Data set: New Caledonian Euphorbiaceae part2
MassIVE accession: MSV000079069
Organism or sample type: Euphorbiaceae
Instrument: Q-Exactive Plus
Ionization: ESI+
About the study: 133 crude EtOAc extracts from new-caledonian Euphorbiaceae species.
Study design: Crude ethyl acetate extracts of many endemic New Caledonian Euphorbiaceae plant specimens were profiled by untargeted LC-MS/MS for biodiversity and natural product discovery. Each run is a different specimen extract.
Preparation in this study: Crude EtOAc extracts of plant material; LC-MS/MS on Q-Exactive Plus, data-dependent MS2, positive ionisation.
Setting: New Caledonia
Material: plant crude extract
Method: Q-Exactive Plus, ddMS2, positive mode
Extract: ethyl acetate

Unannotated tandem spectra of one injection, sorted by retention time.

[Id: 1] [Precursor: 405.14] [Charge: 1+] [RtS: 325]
113.9639 / 6
115.9643 / 100
128.0002 / 6
133.9748 / 20
140.0005 / 6
143.0000 / 8
145.0155 / 12
155.0363 / 11
155.9955 / 11
173.0471 / 6
181.0519 / 5
213.9316 / 12
$$$$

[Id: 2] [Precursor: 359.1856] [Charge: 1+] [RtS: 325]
64.0572 / 48
243.1011 / 29
257.1177 / 45
257.1534 / 61
275.1276 / 94
281.1537 / 56
285.1118 / 100
285.1483 / 46
287.1272 / 53
299.1637 / 82
326.1519 / 40
327.1588 / 58
329.1383 / 41
341.1743 / 82
$$$$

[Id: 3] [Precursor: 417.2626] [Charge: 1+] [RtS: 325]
93.0704 / 4
217.1199 / 100
218.1229 / 3
329.2080 / 4
367.2231 / 6
383.2556 / 17
385.2346 / 6
413.4678 / 3
417.2616 / 13
$$$$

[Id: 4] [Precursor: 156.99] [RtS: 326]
74.9381 / 32
78.9975 / 8
92.9485 / 11
97.0079 / 13
106.9922 / 37
115.9643 / 100
125.0026 / 41
133.9747 / 18
$$$$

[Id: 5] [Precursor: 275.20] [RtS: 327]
69.0705 / 26
81.0704 / 41
91.0547 / 51
93.0702 / 29
95.0859 / 32
105.0701 / 84
107.0858 / 28
119.0857 / 86
131.0855 / 29
133.1012 / 99
145.1010 / 41
147.1167 / 91
159.1169 / 30
275.2003 / 100
$$$$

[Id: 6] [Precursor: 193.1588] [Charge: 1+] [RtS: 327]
81.0703 / 25
85.0652 / 17
93.0703 / 37
95.0859 / 19
99.0807 / 17
107.0858 / 42
109.0650 / 24
109.1014 / 27
119.0857 / 25
133.1010 / 30
135.1168 / 100
137.0960 / 18
175.1481 / 44
193.1587 / 61
$$$$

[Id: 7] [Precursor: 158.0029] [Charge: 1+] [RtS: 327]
55.9351 / 7
74.9381 / 15
76.9335 / 7
78.9975 / 16
92.9484 / 4
97.0079 / 30
102.0916 / 5
106.9922 / 87
115.9642 / 42
117.9596 / 20
125.0026 / 100
128.9507 / 9
133.9745 / 7
135.9453 / 4
$$$$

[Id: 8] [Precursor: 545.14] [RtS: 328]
427.0803 / 28
428.0847 / 15
429.0982 / 19
441.0989 / 15
444.0805 / 10
445.0903 / 32
456.0835 / 14
459.1069 / 100
460.1090 / 19
470.0980 / 21
471.1075 / 40
487.1019 / 53
488.1025 / 8
545.1398 / 9
$$$$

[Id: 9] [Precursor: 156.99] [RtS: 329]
74.9381 / 31
78.9976 / 7
92.9485 / 10
97.0080 / 12
106.9922 / 34
115.9642 / 100
125.0026 / 38
133.9746 / 19
$$$$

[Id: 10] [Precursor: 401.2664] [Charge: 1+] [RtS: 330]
57.0703 / 3
80.0238 / 14
81.0704 / 5
95.0857 / 4
107.0858 / 3
109.1016 / 3
148.0857 / 5
259.1677 / 4
281.2478 / 27
285.1815 / 15
325.2144 / 3
369.2394 / 100
370.2438 / 5
401.2642 / 37
$$$$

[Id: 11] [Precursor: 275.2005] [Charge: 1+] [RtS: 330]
64.0952 / 25
67.0548 / 29
81.0703 / 40
91.0546 / 47
93.0702 / 29
95.0859 / 32
105.0701 / 94
107.0858 / 26
119.0857 / 73
131.0855 / 26
133.1012 / 100
145.1012 / 34
147.1168 / 70
275.2002 / 84
$$$$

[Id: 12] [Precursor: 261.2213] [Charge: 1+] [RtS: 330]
81.0703 / 61
93.0702 / 61
95.0859 / 75
107.0857 / 81
109.1014 / 53
119.0856 / 47
121.1012 / 100
135.1167 / 80
147.1167 / 67
173.1323 / 53
175.1481 / 80
187.1479 / 47
203.1792 / 61
243.2103 / 68
$$$$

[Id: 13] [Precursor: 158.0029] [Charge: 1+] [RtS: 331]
55.9351 / 7
74.9381 / 20
76.9335 / 7
78.9976 / 18
92.9485 / 7
97.0080 / 30
102.0917 / 5
106.9923 / 92
115.9643 / 52
117.9597 / 24
125.0027 / 100
128.9508 / 8
133.9747 / 9
135.9700 / 5
$$$$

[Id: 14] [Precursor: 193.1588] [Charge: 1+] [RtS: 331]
69.0705 / 30
93.0703 / 38
95.0496 / 30
95.0860 / 31
107.0859 / 52
109.0651 / 99
109.1015 / 30
119.0857 / 44
123.1170 / 35
133.1013 / 41
135.1169 / 94
137.0961 / 30
175.1482 / 80
193.1587 / 100
$$$$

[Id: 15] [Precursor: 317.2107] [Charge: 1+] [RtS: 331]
60.0450 / 5
63.9963 / 16
69.0704 / 6
81.0704 / 7
83.0860 / 6
123.1170 / 100
124.1205 / 5
179.0702 / 71
221.1171 / 9
229.1217 / 8
233.1171 / 4
275.1639 / 13
317.2107 / 88
$$$$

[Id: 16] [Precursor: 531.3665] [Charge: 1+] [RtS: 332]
175.9361 / 4
201.1252 / 6
209.1138 / 5
259.1688 / 4
291.1919 / 5
303.1941 / 5
331.2237 / 7
347.2184 / 38
415.2805 / 25
488.9895 / 4
499.3397 / 68
500.3398 / 7
513.3529 / 8
531.3665 / 100
$$$$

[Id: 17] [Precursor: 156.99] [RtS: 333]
74.9381 / 30
78.9976 / 5
92.9485 / 9
97.0080 / 10
106.9923 / 27
115.9643 / 100
125.0026 / 30
133.9746 / 17
$$$$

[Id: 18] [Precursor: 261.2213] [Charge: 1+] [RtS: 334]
69.0705 / 54
81.0704 / 72
93.0702 / 50
95.0859 / 82
107.0857 / 75
109.1013 / 55
121.1012 / 91
135.1169 / 66
147.1168 / 84
161.1323 / 65
173.1324 / 46
187.1481 / 62
203.1792 / 100
243.2104 / 59
$$$$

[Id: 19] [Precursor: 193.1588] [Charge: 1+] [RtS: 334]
69.0705 / 23
81.0704 / 19
93.0702 / 27
95.0495 / 28
95.0858 / 21
107.0858 / 37
109.0651 / 100
109.1015 / 20
119.0857 / 28
123.1169 / 28
133.1011 / 36
135.1168 / 73
175.1480 / 60
193.1586 / 67
$$$$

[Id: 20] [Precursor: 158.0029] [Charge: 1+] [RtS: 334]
55.9351 / 7
74.9381 / 19
76.9335 / 8
78.9975 / 17
92.9485 / 6
97.0080 / 31
102.0917 / 5
106.9922 / 92
115.9643 / 52
117.9597 / 24
125.0026 / 100
128.9509 / 7
133.9747 / 9
135.9701 / 4
$$$$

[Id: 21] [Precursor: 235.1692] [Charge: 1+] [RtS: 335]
57.0705 / 33
81.0703 / 1
93.0702 / 2
95.0858 / 2
107.0858 / 2
121.1012 / 2
123.0440 / 1
179.1065 / 44
180.1097 / 3
219.1379 / 1
235.1690 / 100
$$$$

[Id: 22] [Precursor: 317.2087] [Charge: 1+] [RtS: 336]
80.0237 / 14
93.0700 / 4
148.0856 / 6
165.0885 / 12
285.1820 / 100
286.1858 / 9
$$$$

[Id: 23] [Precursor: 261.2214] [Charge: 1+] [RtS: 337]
81.0704 / 42
93.0703 / 49
95.0859 / 76
107.0857 / 74
109.1014 / 100
111.1171 / 49
121.1014 / 81
133.1011 / 63
135.1169 / 70
147.1167 / 75
173.1325 / 42
187.1482 / 56
203.1794 / 93
243.2106 / 76
$$$$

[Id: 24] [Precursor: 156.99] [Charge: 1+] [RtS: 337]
74.9381 / 33
78.9975 / 5
92.9485 / 10
97.0080 / 10
106.9922 / 29
115.9643 / 100
125.0026 / 33
133.9746 / 18
$$$$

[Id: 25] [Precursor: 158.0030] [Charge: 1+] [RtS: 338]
55.9351 / 6
74.9381 / 21
76.9335 / 9
78.9976 / 17
92.9485 / 7
97.0080 / 30
102.0917 / 6
106.9923 / 90
115.9643 / 57
117.9597 / 27
125.0027 / 100
128.9508 / 8
133.9747 / 10
135.9700 / 5
$$$$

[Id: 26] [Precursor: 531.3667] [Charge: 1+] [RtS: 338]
124.0499 / 4
205.1214 / 3
209.1144 / 5
263.1612 / 4
347.2188 / 30
379.2447 / 4
415.2798 / 10
445.2012 / 5
459.3083 / 4
499.2678 / 5
499.3387 / 100
500.3413 / 11
513.3554 / 10
531.3672 / 61
$$$$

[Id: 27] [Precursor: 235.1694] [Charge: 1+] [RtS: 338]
57.0705 / 37
81.0702 / 6
93.0701 / 6
95.0857 / 5
105.0701 / 2
107.0857 / 5
109.1015 / 4
119.0854 / 2
121.1012 / 4
133.1009 / 2
179.1065 / 47
180.1094 / 2
189.1644 / 2
235.1691 / 100
$$$$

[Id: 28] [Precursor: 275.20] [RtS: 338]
69.0705 / 24
81.0703 / 47
91.0546 / 44
93.0703 / 28
95.0860 / 34
105.0702 / 75
107.0858 / 29
119.0857 / 62
131.0858 / 28
133.1013 / 100
145.1013 / 30
147.1169 / 58
159.1173 / 25
275.2003 / 71
$$$$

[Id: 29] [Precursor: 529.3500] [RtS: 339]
63.9295 / 84
107.0857 / 5
158.1037 / 5
191.1037 / 5
245.8623 / 5
329.2090 / 7
345.2012 / 5
397.2736 / 6
407.7996 / 5
420.1580 / 5
450.9494 / 5
469.2879 / 5
497.3222 / 11
529.3500 / 100
$$$$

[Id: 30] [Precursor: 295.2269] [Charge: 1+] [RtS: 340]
57.0706 / 45
67.0548 / 42
69.0706 / 43
71.0497 / 53
81.0704 / 80
93.0705 / 62
95.0859 / 62
99.0444 / 100
107.0857 / 52
109.1014 / 52
121.1015 / 53
133.1012 / 78
149.1325 / 55
173.1323 / 70
$$$$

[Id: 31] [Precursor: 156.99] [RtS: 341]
74.9381 / 31
78.9976 / 5
92.9485 / 10
97.0080 / 10
106.9923 / 26
115.9643 / 100
125.0027 / 29
133.9747 / 18
$$$$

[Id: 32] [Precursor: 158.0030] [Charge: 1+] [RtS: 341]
55.9352 / 7
74.9381 / 21
76.9336 / 9
78.9976 / 17
92.9485 / 6
97.0080 / 30
102.0918 / 7
106.9923 / 88
115.9644 / 53
117.9598 / 26
125.0027 / 100
128.9509 / 8
133.9748 / 9
135.9701 / 5
$$$$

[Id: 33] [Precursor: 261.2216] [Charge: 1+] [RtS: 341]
81.0705 / 76
93.0703 / 98
95.0860 / 87
107.0859 / 85
109.1015 / 60
119.0857 / 52
121.1014 / 89
135.1169 / 84
147.1169 / 69
161.1327 / 56
187.1483 / 55
203.1799 / 62
243.2109 / 100
261.2212 / 58
$$$$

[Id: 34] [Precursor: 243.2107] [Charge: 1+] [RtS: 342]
81.0704 / 18
95.0860 / 19
119.0857 / 14
121.1013 / 18
131.0856 / 17
135.1170 / 17
145.1013 / 20
147.1169 / 17
159.1169 / 29
161.1324 / 21
173.1325 / 45
187.1482 / 45
201.1639 / 26
243.2108 / 100
$$$$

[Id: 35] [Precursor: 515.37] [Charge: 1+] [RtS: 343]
69.0703 / 1
81.0705 / 1
93.0699 / 1
95.0860 / 1
107.0859 / 1
109.1015 / 1
121.1013 / 1
131.0853 / 1
135.1166 / 1
159.1166 / 1
303.0114 / 1
431.3137 / 1
497.3624 / 3
515.3709 / 100
$$$$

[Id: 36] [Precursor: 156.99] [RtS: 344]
74.9381 / 29
78.9976 / 4
92.9485 / 10
97.0080 / 8
106.9923 / 24
115.9643 / 100
125.0027 / 26
133.9747 / 17
$$$$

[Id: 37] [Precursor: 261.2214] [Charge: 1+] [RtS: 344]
67.0549 / 42
79.0548 / 39
81.0704 / 74
93.0703 / 87
95.0859 / 62
107.0858 / 100
109.1014 / 42
121.1013 / 77
133.1013 / 44
135.1167 / 74
147.1167 / 48
149.1324 / 53
243.2108 / 66
261.2211 / 57
$$$$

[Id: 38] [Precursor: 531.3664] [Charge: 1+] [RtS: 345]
69.0342 / 5
80.0236 / 5
277.1777 / 7
279.1560 / 7
303.1927 / 5
347.2191 / 21
397.2691 / 6
415.2802 / 21
431.2761 / 28
445.2002 / 5
499.3398 / 84
500.3394 / 8
513.3526 / 14
531.3664 / 100
$$$$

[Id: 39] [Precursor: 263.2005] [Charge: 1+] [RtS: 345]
67.0549 / 12
81.0703 / 23
93.0703 / 17
95.0859 / 100
105.0703 / 9
107.0857 / 29
109.1015 / 10
119.0856 / 7
121.1013 / 25
123.0806 / 100
125.0962 / 8
133.1009 / 9
137.0961 / 25
187.1481 / 15
$$$$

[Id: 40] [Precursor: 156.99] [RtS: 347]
74.9381 / 31
78.9975 / 4
92.9485 / 9
97.0079 / 7
106.9922 / 21
115.9642 / 100
125.0026 / 22
133.9746 / 17
$$$$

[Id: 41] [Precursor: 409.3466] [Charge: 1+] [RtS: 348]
81.0704 / 31
95.0859 / 77
107.0858 / 56
109.1014 / 43
121.1014 / 53
133.1013 / 30
149.1324 / 60
163.1481 / 42
175.1480 / 43
177.1637 / 80
187.1479 / 29
189.1637 / 33
203.1794 / 100
205.1586 / 60
$$$$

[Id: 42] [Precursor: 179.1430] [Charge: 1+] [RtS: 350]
67.0548 / 75
79.0547 / 57
81.0704 / 100
83.0496 / 36
83.0860 / 25
91.0546 / 42
93.0703 / 49
95.0859 / 83
97.0651 / 36
105.0701 / 33
119.0857 / 43
133.1012 / 28
155.9746 / 30
179.1428 / 77
$$$$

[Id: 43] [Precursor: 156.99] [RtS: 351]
74.9381 / 30
78.9975 / 3
92.9485 / 10
97.0079 / 7
106.9922 / 19
115.9642 / 100
125.0026 / 21
133.9746 / 18
$$$$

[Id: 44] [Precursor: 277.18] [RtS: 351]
57.0705 / 15
67.0548 / 26
69.0704 / 16
71.0861 / 25
79.0547 / 40
81.0703 / 44
93.0702 / 75
95.0859 / 32
107.0858 / 59
121.1013 / 47
135.1168 / 64
149.1322 / 18
235.1690 / 100
277.1796 / 28
$$$$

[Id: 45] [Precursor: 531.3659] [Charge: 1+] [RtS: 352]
151.0727 / 4
209.1137 / 4
279.1566 / 15
291.1921 / 6
331.2232 / 4
347.2188 / 33
361.2355 / 6
371.2568 / 6
415.2808 / 21
431.2761 / 34
499.3388 / 100
500.3423 / 15
513.3544 / 14
531.3657 / 61
$$$$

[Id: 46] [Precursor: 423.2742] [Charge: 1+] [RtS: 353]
67.0549 / 56
79.0548 / 49
81.0704 / 100
93.0704 / 58
95.0858 / 88
97.0288 / 58
99.0443 / 32
105.0702 / 35
107.0859 / 56
109.1015 / 54
121.1013 / 69
133.1013 / 34
135.1173 / 47
147.1169 / 43
$$$$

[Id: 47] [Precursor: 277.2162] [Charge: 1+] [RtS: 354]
67.0548 / 32
79.0547 / 48
81.0704 / 51
93.0703 / 100
95.0859 / 46
105.0702 / 23
107.0858 / 66
109.1014 / 23
121.1013 / 53
133.1012 / 24
135.1168 / 44
147.1168 / 27
149.1324 / 27
235.1691 / 46
$$$$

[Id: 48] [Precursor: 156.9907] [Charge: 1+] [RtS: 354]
74.9380 / 32
78.9975 / 3
92.9484 / 10
97.0079 / 6
106.9922 / 18
115.9642 / 100
125.0026 / 22
133.9746 / 18
$$$$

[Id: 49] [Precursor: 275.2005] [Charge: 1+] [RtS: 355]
69.0705 / 20
81.0703 / 30
91.0545 / 39
93.0703 / 24
95.0858 / 29
105.0702 / 63
107.0859 / 19
119.0857 / 73
133.1012 / 83
145.1013 / 25
147.1168 / 97
159.1168 / 26
161.1324 / 28
275.2003 / 100
$$$$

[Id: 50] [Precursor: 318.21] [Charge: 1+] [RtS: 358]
55.0549 / 26
60.0451 / 23
69.0703 / 28
76.0066 / 24
93.0701 / 24
105.0700 / 34
107.0862 / 34
109.9346 / 21
121.1013 / 36
145.1006 / 25
159.1176 / 24
318.2103 / 100
$$$$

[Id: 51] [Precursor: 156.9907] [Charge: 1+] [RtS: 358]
74.9381 / 31
92.9485 / 9
97.0080 / 6
106.9923 / 19
115.9643 / 100
125.0027 / 18
133.9747 / 18
$$$$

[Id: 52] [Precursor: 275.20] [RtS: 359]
69.0704 / 17
81.0703 / 20
91.0546 / 32
95.0858 / 19
105.0701 / 67
107.0858 / 17
119.0856 / 60
131.0855 / 17
133.1012 / 75
145.1011 / 27
147.1167 / 100
159.1166 / 33
161.1323 / 19
275.2003 / 98
$$$$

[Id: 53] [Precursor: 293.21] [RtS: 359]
67.0548 / 54
81.0704 / 94
93.0703 / 100
95.0861 / 82
105.0702 / 65
107.0858 / 98
119.0856 / 88
121.1014 / 67
133.1014 / 73
147.1168 / 76
159.1169 / 63
185.1326 / 57
219.1738 / 93
275.2003 / 94
$$$$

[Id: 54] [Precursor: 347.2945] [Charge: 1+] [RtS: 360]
69.0705 / 91
81.0703 / 71
93.0702 / 74
95.0859 / 79
105.0702 / 23
107.0858 / 56
109.1014 / 54
119.0858 / 43
121.1014 / 100
123.1168 / 28
133.1010 / 36
135.1168 / 54
147.1165 / 36
175.1483 / 56
$$$$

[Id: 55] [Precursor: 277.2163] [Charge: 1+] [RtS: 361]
55.0549 / 16
67.0548 / 33
69.0705 / 21
79.0547 / 57
81.0704 / 42
93.0703 / 100
95.0859 / 35
105.0701 / 17
107.0858 / 75
109.1014 / 32
121.1013 / 71
133.1012 / 18
135.1168 / 60
149.1324 / 24
$$$$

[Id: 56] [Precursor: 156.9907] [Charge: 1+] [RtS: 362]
74.9381 / 31
78.9976 / 3
92.9485 / 10
97.0079 / 6
106.9922 / 17
115.9643 / 100
125.0026 / 19
133.9747 / 17
$$$$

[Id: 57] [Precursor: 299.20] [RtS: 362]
57.0705 / 20
57.9346 / 6
67.0548 / 8
69.0704 / 7
76.9832 / 5
81.0702 / 12
83.0858 / 5
95.0860 / 8
107.0857 / 8
289.7836 / 6
299.1982 / 100
$$$$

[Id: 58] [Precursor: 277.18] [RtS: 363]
67.0549 / 18
69.0705 / 17
79.0548 / 25
81.0704 / 32
93.0703 / 48
95.0859 / 16
105.0703 / 13
107.0859 / 30
109.1015 / 15
121.1014 / 19
133.1013 / 12
135.1169 / 19
137.0598 / 100
147.1168 / 12
$$$$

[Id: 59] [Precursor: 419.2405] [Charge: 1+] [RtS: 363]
111.0444 / 4
137.0596 / 17
235.9764 / 10
253.9875 / 4
317.1722 / 100
318.1770 / 8
335.1816 / 7
$$$$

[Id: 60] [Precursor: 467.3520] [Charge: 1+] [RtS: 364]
95.0859 / 47
107.0857 / 45
109.1015 / 28
119.0856 / 47
121.1013 / 36
133.1012 / 41
145.1013 / 33
159.1169 / 36
175.1483 / 41
187.1480 / 29
189.1636 / 89
201.1636 / 100
213.1634 / 30
215.1790 / 44
$$$$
